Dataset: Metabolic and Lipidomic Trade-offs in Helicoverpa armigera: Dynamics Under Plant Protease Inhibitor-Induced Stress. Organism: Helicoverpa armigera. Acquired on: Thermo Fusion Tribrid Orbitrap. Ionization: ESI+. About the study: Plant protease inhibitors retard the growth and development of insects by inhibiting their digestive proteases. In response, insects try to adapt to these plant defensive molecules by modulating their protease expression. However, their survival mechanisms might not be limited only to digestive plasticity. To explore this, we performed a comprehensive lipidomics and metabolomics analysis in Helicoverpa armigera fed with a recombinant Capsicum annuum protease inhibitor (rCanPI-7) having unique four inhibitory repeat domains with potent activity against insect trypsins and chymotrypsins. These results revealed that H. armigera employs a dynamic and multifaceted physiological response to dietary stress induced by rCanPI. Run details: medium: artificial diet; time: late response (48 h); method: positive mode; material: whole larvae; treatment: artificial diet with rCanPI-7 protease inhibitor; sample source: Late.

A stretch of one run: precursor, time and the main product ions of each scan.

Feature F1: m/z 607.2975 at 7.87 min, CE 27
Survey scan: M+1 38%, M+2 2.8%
moz=142.9376 | y=133; moz=164.9193 | y=999

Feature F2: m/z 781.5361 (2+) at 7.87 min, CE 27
moz=89.0592 | y=214; moz=95.0849 | y=40; moz=133.0851 | y=201; moz=173.5018 | y=138; moz=177.1110 | y=78; moz=184.0720 | y=823; moz=185.0756 | y=76; moz=199.1677 | y=55; moz=227.1989 | y=950; moz=228.2021 | y=276
moz=255.2299 | y=999; moz=256.2333 | y=313; moz=283.2604 | y=47

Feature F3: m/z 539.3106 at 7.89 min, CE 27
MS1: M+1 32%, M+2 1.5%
moz=142.9376 | y=999; moz=227.1989 | y=217

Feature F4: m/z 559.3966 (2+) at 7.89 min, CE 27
moz=199.1679 | y=71; moz=227.1989 | y=999; moz=228.2023 | y=49; moz=255.2301 | y=80

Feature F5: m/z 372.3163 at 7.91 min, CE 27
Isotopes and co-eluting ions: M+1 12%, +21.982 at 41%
moz=101.0591 | y=401; moz=102.0625 | y=146; moz=111.0434 | y=847; moz=112.0468 | y=290; moz=129.0538 | y=999; moz=130.0572 | y=366; moz=147.0643 | y=529; moz=148.0677 | y=208; moz=148.8420 | y=47

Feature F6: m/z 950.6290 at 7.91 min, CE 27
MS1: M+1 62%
moz=203.1053 | y=46; moz=259.1674 | y=999

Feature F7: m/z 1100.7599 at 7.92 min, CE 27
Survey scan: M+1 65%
moz=171.1367 | y=56; moz=199.1679 | y=82; moz=227.1990 | y=999; moz=255.2303 | y=109; moz=283.2611 | y=94

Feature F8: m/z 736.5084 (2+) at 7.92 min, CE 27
moz=89.0593 | y=149; moz=133.0852 | y=177; moz=173.4971 | y=90; moz=177.1109 | y=59; moz=227.1989 | y=999; moz=228.2023 | y=56; moz=243.1212 | y=46; moz=255.2300 | y=979; moz=256.2328 | y=58; moz=287.1470 | y=43

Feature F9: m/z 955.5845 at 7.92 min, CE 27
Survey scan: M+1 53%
moz=91.9210 | y=5; moz=97.9036 | y=5; moz=102.0725 | y=6; moz=118.0509 | y=5; moz=291.9062 | y=7; moz=363.9147 | y=6; moz=365.3683 | y=7; moz=369.2014 | y=7; moz=408.2707 | y=6; moz=408.3004 | y=6
moz=443.2375 | y=12; moz=627.9988 | y=6; moz=661.4037 | y=9; moz=677.3972 | y=16; moz=830.5167 | y=7; moz=899.5202 | y=10; moz=955.5838 | y=999

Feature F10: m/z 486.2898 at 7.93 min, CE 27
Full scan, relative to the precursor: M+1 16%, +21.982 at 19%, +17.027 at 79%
moz=91.0536 | y=44; moz=133.1003 | y=999; moz=134.1037 | y=508; moz=149.0952 | y=72

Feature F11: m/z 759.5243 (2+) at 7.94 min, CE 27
moz=87.0434 | y=47; moz=89.0592 | y=179; moz=133.0851 | y=221; moz=173.5014 | y=47; moz=177.1107 | y=50; moz=184.0718 | y=75; moz=199.1677 | y=53; moz=227.1990 | y=906; moz=228.2024 | y=247; moz=255.2301 | y=999
moz=256.2335 | y=331; moz=283.2615 | y=53

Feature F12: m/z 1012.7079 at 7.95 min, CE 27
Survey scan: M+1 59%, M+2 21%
moz=227.1990 | y=999

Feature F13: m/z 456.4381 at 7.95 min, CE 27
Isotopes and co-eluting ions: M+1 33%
moz=200.1995 | y=411; moz=228.2305 | y=52; moz=255.2302 | y=45; moz=283.2611 | y=336; moz=456.4379 | y=999

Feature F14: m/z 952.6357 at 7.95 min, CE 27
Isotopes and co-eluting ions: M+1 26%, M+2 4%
moz=259.1674 | y=999; moz=260.1708 | y=711; moz=261.1737 | y=194

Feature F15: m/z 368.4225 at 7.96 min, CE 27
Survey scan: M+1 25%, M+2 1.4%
moz=173.4961 | y=12; moz=368.4223 | y=999

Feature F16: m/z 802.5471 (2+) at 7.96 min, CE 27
moz=83.1734 | y=61; moz=89.0591 | y=196; moz=133.0849 | y=245; moz=139.7536 | y=54; moz=164.9193 | y=63; moz=173.4980 | y=300; moz=184.0720 | y=505; moz=185.0755 | y=107; moz=186.0766 | y=87; moz=199.1676 | y=217
moz=218.0670 | y=61; moz=227.1991 | y=979; moz=228.2027 | y=61; moz=232.9066 | y=77; moz=255.2301 | y=999; moz=256.2339 | y=71; moz=283.2603 | y=79; moz=472.2698 | y=64; moz=784.5626 | y=126; moz=1035.1838 | y=57
moz=1266.0627 | y=56; moz=1433.7225 | y=78

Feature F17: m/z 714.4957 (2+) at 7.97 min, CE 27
moz=89.0593 | y=133; moz=133.0851 | y=166; moz=137.0590 | y=53; moz=177.1112 | y=56; moz=227.1989 | y=972; moz=228.2026 | y=55; moz=243.1208 | y=42; moz=255.2301 | y=999; moz=256.2338 | y=48; moz=287.1470 | y=46

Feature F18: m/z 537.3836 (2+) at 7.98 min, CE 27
moz=173.4998 | y=59; moz=199.1680 | y=73; moz=227.1989 | y=999; moz=228.2023 | y=46; moz=255.2300 | y=77

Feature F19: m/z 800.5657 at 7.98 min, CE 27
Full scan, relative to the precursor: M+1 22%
moz=184.0721 | y=999; moz=185.0756 | y=226; moz=186.0763 | y=96

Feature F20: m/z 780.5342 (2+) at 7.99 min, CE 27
moz=89.0593 | y=87; moz=133.0850 | y=100; moz=173.4979 | y=112; moz=184.0720 | y=999; moz=199.1681 | y=52; moz=227.1989 | y=414; moz=255.2299 | y=391; moz=283.2610 | y=64

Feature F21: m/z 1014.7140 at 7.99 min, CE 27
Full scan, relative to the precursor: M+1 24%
moz=199.1678 | y=58; moz=227.1989 | y=999; moz=228.2023 | y=551; moz=229.2049 | y=109; moz=255.2298 | y=52

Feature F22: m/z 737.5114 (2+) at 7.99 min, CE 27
moz=89.0592 | y=200; moz=95.0849 | y=53; moz=133.0850 | y=228; moz=163.1105 | y=50; moz=173.4971 | y=97; moz=177.1107 | y=80; moz=199.1676 | y=45; moz=227.1989 | y=999; moz=228.2022 | y=325; moz=255.2299 | y=972
moz=256.2332 | y=356; moz=294.8761 | y=174; moz=737.5124 | y=273

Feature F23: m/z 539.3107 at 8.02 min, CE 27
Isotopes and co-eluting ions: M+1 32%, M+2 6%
moz=142.9376 | y=999; moz=227.1989 | y=101

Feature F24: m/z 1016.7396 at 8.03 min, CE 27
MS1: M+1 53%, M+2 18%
moz=227.1989 | y=999; moz=255.2300 | y=60

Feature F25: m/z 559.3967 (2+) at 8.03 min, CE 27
moz=133.0850 | y=43; moz=171.1368 | y=138; moz=199.1679 | y=71; moz=227.1990 | y=999; moz=228.2023 | y=57; moz=250.1762 | y=141; moz=255.2300 | y=78; moz=283.2612 | y=159

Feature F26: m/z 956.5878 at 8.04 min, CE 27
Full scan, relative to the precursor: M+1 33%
moz=140.8640 | y=11; moz=143.9105 | y=13; moz=248.9728 | y=11; moz=279.1402 | y=14; moz=297.3413 | y=13; moz=357.3803 | y=13; moz=463.0977 | y=12; moz=557.9056 | y=16; moz=578.0619 | y=14; moz=584.9670 | y=12
moz=637.4776 | y=38; moz=708.3721 | y=12; moz=829.2769 | y=13; moz=956.5876 | y=999

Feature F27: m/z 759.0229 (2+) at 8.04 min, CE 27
moz=87.0434 | y=45; moz=89.0592 | y=234; moz=95.0849 | y=50; moz=133.0851 | y=229; moz=173.5030 | y=62; moz=177.1107 | y=64; moz=184.0720 | y=263; moz=199.1681 | y=138; moz=227.1989 | y=999; moz=228.2023 | y=118
moz=243.1210 | y=55; moz=255.2300 | y=993; moz=256.2335 | y=132; moz=265.2507 | y=103; moz=279.2304 | y=100; moz=283.2611 | y=153; moz=375.1990 | y=50; moz=427.3017 | y=97; moz=599.4928 | y=52

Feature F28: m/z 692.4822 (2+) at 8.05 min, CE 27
moz=89.0592 | y=145; moz=133.0851 | y=173; moz=164.9193 | y=56; moz=173.4998 | y=60; moz=177.1108 | y=51; moz=227.1989 | y=921; moz=228.2020 | y=54; moz=255.2299 | y=999; moz=256.2340 | y=51; moz=287.1468 | y=42

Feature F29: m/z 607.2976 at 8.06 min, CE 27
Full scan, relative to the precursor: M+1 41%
moz=142.9376 | y=150; moz=164.9194 | y=999

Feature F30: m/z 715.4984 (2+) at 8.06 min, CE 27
moz=87.0434 | y=46; moz=89.0592 | y=200; moz=95.0850 | y=61; moz=133.0851 | y=230; moz=177.1106 | y=54; moz=199.1674 | y=48; moz=227.1989 | y=999; moz=228.2022 | y=289; moz=243.1210 | y=51; moz=255.2299 | y=976
moz=256.2333 | y=342; moz=287.1468 | y=48; moz=331.1728 | y=44

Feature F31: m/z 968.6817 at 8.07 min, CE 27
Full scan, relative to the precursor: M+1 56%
moz=227.1989 | y=999

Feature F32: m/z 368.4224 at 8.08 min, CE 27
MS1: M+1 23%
moz=368.4224 | y=999

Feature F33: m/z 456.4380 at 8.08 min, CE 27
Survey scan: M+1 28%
moz=85.0278 | y=19; moz=200.1995 | y=454; moz=218.2101 | y=22; moz=228.2305 | y=51; moz=255.2302 | y=34; moz=283.2611 | y=381; moz=456.4379 | y=999

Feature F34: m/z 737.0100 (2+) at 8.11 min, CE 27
moz=89.0593 | y=182; moz=95.0850 | y=43; moz=133.0851 | y=212; moz=173.5034 | y=40; moz=177.1110 | y=71; moz=199.1680 | y=116; moz=227.1990 | y=999; moz=228.2025 | y=110; moz=243.1211 | y=47; moz=255.2301 | y=968
moz=256.2335 | y=130; moz=283.2611 | y=110; moz=287.1471 | y=42; moz=294.8764 | y=53; moz=331.1735 | y=45

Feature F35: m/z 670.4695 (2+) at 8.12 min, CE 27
moz=89.0592 | y=154; moz=95.0850 | y=44; moz=133.0852 | y=167; moz=173.4956 | y=41; moz=199.0950 | y=43; moz=227.1990 | y=994; moz=228.2024 | y=60; moz=243.1208 | y=40; moz=255.2301 | y=999; moz=256.2328 | y=68
moz=287.1466 | y=46; moz=670.4675 | y=122

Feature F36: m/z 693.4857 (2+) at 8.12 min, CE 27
moz=87.0434 | y=53; moz=89.0592 | y=180; moz=95.0848 | y=42; moz=111.0433 | y=40; moz=133.0851 | y=175; moz=148.8446 | y=48; moz=173.5018 | y=47; moz=177.1110 | y=53; moz=199.1677 | y=45; moz=227.1990 | y=996
moz=228.2023 | y=308; moz=243.1207 | y=46; moz=255.2300 | y=999; moz=256.2333 | y=375; moz=283.2606 | y=40; moz=331.1742 | y=43

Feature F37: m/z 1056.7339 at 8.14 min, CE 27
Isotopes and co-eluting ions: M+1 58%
moz=171.1369 | y=118; moz=199.1680 | y=60; moz=227.1990 | y=999; moz=255.2298 | y=77; moz=262.8863 | y=54; moz=283.2610 | y=165

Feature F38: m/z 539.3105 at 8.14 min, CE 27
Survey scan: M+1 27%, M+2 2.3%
moz=142.9376 | y=999; moz=227.1986 | y=51

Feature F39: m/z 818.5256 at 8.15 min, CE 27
moz=86.0960 | y=51; moz=184.0721 | y=999; moz=635.4603 | y=384; moz=759.4520 | y=80

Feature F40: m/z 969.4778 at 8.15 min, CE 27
moz=199.1679 | y=66; moz=227.1989 | y=999; moz=228.2023 | y=392; moz=255.2299 | y=65; moz=278.9385 | y=63; moz=296.9489 | y=48; moz=337.2711 | y=101; moz=615.2021 | y=41; moz=633.2135 | y=106

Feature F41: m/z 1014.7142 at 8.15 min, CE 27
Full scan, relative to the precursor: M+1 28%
moz=147.8772 | y=42; moz=171.1365 | y=90; moz=172.1400 | y=61; moz=199.1680 | y=61; moz=227.1989 | y=999; moz=228.2021 | y=530; moz=229.2051 | y=98; moz=255.2303 | y=65; moz=256.2329 | y=43; moz=283.2612 | y=79
moz=284.2640 | y=62; moz=408.9309 | y=50; moz=408.9580 | y=47

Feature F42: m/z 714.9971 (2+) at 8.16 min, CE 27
moz=87.0434 | y=41; moz=89.0592 | y=190; moz=95.0848 | y=46; moz=133.0851 | y=226; moz=173.4965 | y=64; moz=177.1106 | y=54; moz=199.1679 | y=99; moz=227.1989 | y=999; moz=228.2021 | y=146; moz=243.1211 | y=51
moz=255.2299 | y=984; moz=256.2332 | y=134; moz=283.2609 | y=131; moz=287.1469 | y=41; moz=331.1726 | y=40

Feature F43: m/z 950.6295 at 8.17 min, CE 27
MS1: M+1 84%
moz=259.1673 | y=999

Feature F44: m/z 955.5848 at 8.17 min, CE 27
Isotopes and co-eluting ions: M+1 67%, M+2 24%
moz=118.9447 | y=26; moz=162.0341 | y=30; moz=179.1053 | y=100; moz=218.9208 | y=24; moz=241.8691 | y=27; moz=259.1027 | y=24; moz=263.1623 | y=27; moz=386.4483 | y=31; moz=390.3142 | y=26; moz=454.5280 | y=29
moz=699.9285 | y=27; moz=734.4000 | y=32; moz=813.8598 | y=28; moz=854.8513 | y=25; moz=929.8290 | y=26; moz=955.5843 | y=999

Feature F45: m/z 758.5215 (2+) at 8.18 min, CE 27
moz=89.0590 | y=65; moz=95.0847 | y=59; moz=109.1005 | y=48; moz=133.0852 | y=88; moz=171.1366 | y=58; moz=173.4948 | y=76; moz=173.5046 | y=92; moz=184.0721 | y=435; moz=199.1679 | y=41; moz=227.1991 | y=300
moz=255.2300 | y=336; moz=261.2194 | y=75; moz=265.2505 | y=103; moz=279.2298 | y=999; moz=283.2611 | y=55; moz=297.2406 | y=221; moz=311.2915 | y=52; moz=409.2924 | y=41; moz=427.3019 | y=86; moz=599.4977 | y=152
moz=758.5266 | y=60

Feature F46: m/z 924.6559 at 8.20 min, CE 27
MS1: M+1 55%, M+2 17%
moz=227.1989 | y=999; moz=337.2715 | y=42

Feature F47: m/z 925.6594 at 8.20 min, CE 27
moz=227.1990 | y=240; moz=228.2024 | y=100; moz=337.2713 | y=999

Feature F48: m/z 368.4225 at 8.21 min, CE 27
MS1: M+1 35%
moz=173.4974 | y=25; moz=368.4225 | y=999

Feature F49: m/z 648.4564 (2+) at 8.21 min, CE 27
moz=89.0593 | y=134; moz=95.0849 | y=56; moz=133.0851 | y=150; moz=133.1004 | y=293; moz=147.0796 | y=136; moz=173.4991 | y=68; moz=177.1106 | y=60; moz=227.1990 | y=920; moz=255.2301 | y=999; moz=256.2333 | y=69
moz=335.1828 | y=43

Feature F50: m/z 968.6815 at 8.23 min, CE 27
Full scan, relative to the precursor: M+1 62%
moz=171.1367 | y=48; moz=199.1679 | y=73; moz=227.1989 | y=999; moz=255.2300 | y=67; moz=283.2613 | y=64

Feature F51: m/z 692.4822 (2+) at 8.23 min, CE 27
moz=87.0434 | y=48; moz=89.0592 | y=172; moz=95.0848 | y=58; moz=133.0851 | y=223; moz=164.9193 | y=48; moz=173.5034 | y=73; moz=177.1109 | y=66; moz=184.0718 | y=44; moz=199.1682 | y=112; moz=227.1989 | y=985
moz=228.2020 | y=42; moz=243.1211 | y=51; moz=255.2301 | y=999; moz=256.2333 | y=64; moz=283.2611 | y=121; moz=287.1467 | y=60

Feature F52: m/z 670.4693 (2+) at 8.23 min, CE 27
moz=87.0435 | y=40; moz=89.0593 | y=151; moz=95.0852 | y=51; moz=109.1006 | y=42; moz=133.0851 | y=178; moz=155.0691 | y=47; moz=173.4991 | y=122; moz=177.1110 | y=43; moz=199.1682 | y=62; moz=227.1990 | y=961
moz=228.2022 | y=48; moz=243.1209 | y=73; moz=255.2301 | y=999; moz=256.2333 | y=66; moz=283.2610 | y=69; moz=287.1461 | y=51; moz=670.4686 | y=77

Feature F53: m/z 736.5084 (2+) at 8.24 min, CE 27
moz=87.0434 | y=99; moz=89.0593 | y=218; moz=95.0847 | y=56; moz=133.0851 | y=235; moz=171.1364 | y=178; moz=173.4952 | y=108; moz=173.5043 | y=146; moz=177.1107 | y=70; moz=199.1680 | y=106; moz=227.1989 | y=999
moz=228.2027 | y=61; moz=242.5114 | y=51; moz=243.1208 | y=53; moz=255.2300 | y=982; moz=259.2441 | y=50; moz=283.2610 | y=128; moz=311.2921 | y=186; moz=407.9903 | y=65; moz=502.4553 | y=54; moz=736.4990 | y=123
moz=876.5624 | y=54; moz=1416.4246 | y=59

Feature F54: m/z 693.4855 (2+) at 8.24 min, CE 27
moz=87.0435 | y=56; moz=89.0593 | y=205; moz=95.0850 | y=52; moz=111.0435 | y=60; moz=133.0850 | y=217; moz=173.5015 | y=290; moz=177.1110 | y=54; moz=199.1679 | y=105; moz=226.9502 | y=46; moz=227.1989 | y=939
moz=228.2025 | y=277; moz=243.1213 | y=45; moz=255.2301 | y=999; moz=256.2334 | y=316; moz=283.2614 | y=95; moz=284.2645 | y=55; moz=331.1736 | y=50; moz=407.2889 | y=44

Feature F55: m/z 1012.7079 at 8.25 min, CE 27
moz=171.1370 | y=129; moz=199.1678 | y=75; moz=227.1990 | y=999; moz=255.2301 | y=63; moz=283.2610 | y=142

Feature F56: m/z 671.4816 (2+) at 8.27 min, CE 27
moz=87.0436 | y=8; moz=89.0593 | y=28; moz=95.0487 | y=7; moz=95.0849 | y=12; moz=111.0435 | y=7; moz=133.0852 | y=29; moz=173.4966 | y=14; moz=173.5058 | y=7; moz=177.1111 | y=12; moz=184.0719 | y=12
moz=199.1681 | y=15; moz=227.1990 | y=135; moz=228.2024 | y=43; moz=243.1204 | y=7; moz=255.2301 | y=129; moz=256.2334 | y=56; moz=283.2612 | y=12; moz=284.2649 | y=6; moz=287.1472 | y=8; moz=335.2173 | y=63
moz=391.2423 | y=29; moz=671.4815 | y=999

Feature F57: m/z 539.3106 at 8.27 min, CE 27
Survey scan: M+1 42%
moz=142.9376 | y=999; moz=227.1987 | y=48

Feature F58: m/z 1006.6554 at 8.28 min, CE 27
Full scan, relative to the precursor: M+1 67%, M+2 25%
moz=219.1726 | y=211; moz=321.1307 | y=599; moz=377.1930 | y=604; moz=415.1720 | y=822; moz=469.1822 | y=475; moz=471.2345 | y=450; moz=487.1928 | y=832; moz=525.2444 | y=359; moz=527.2960 | y=330; moz=543.2546 | y=438
moz=563.2234 | y=294; moz=581.3072 | y=299; moz=599.3173 | y=485; moz=619.2842 | y=153; moz=635.2445 | y=999; moz=653.2548 | y=518; moz=655.3798 | y=127; moz=675.3471 | y=176; moz=691.3061 | y=431; moz=711.4407 | y=111
moz=731.4092 | y=153; moz=747.3689 | y=165

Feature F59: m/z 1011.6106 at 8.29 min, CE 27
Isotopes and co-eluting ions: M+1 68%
moz=119.8913 | y=10; moz=153.8948 | y=8; moz=219.1726 | y=23; moz=249.8238 | y=10; moz=329.6882 | y=9; moz=339.0102 | y=11; moz=542.7715 | y=8; moz=621.3434 | y=9; moz=644.9553 | y=11; moz=963.7277 | y=11
moz=1011.6099 | y=999

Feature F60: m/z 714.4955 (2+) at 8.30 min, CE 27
moz=89.0593 | y=194; moz=109.1004 | y=51; moz=133.0851 | y=200; moz=137.0587 | y=49; moz=171.1367 | y=148; moz=173.5006 | y=284; moz=177.1104 | y=67; moz=199.1678 | y=97; moz=224.8769 | y=41; moz=227.1990 | y=877
moz=228.2024 | y=84; moz=255.2300 | y=999; moz=256.2332 | y=87; moz=270.5832 | y=41; moz=283.2615 | y=102; moz=287.1476 | y=58; moz=311.2921 | y=170; moz=324.3813 | y=42; moz=339.2858 | y=43; moz=406.9502 | y=40
moz=573.4841 | y=138; moz=699.2643 | y=44
